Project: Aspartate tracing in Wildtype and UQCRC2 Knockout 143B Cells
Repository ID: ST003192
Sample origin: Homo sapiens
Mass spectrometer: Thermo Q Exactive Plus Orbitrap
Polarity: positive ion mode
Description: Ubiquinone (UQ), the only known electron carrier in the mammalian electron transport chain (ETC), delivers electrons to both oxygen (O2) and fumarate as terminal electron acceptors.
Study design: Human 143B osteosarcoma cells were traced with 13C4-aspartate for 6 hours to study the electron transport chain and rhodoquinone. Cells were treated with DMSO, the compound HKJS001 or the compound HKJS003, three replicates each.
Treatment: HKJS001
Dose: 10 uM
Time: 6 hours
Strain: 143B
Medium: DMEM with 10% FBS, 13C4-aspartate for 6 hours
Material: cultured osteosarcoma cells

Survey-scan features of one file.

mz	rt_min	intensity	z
160.116	13.41	3.7e4	-
185.077	13.41	3.5e4	-
283.263	13.41	3.5e4	-
140.070	13.41	2.9e4	-
264.195	13.41	2.6e4	-
192.102	13.43	4.2e4	-
165.102	13.43	3.7e4	-
282.154	13.43	3.2e4	-
179.106	13.46	3.5e4	-
308.279	13.48	4.9e4	-
164.115	13.48	4.6e4	-
263.081	13.48	4.3e4	-
115.954	13.48	4.1e4	-
295.226	13.48	4.1e4	-
221.117	13.48	3.8e4	-
237.185	13.48	3.8e4	-
123.051	13.48	2.8e4	-
267.143	13.51	5.1e4	-
118.123	13.51	4.2e4	-
429.278	13.51	3.9e4	-
124.041	13.53	1.4e5	-
332.185	13.53	4.0e4	-
139.086	13.53	3.6e4	-
117.070	13.53	3.3e4	-
252.144	13.53	3.1e4	-
174.149	13.53	2.7e4	-
134.100	13.53	2.7e4	-
185.111	13.56	1.9e5	-
157.086	13.56	4.3e4	-
127.098	13.56	3.5e4	-
760.218	13.56	3.3e4	-
198.112	13.56	2.7e4	-
171.101	13.58	6.5e4	-
127.123	13.58	3.6e4	-
322.992	13.60	3.2e4	-
204.007	13.63	3.6e4	-
189.135	13.65	7.2e4	-
111.081	13.65	4.1e4	-
214.159	13.65	3.5e4	-
99.092	13.65	3.3e4	-
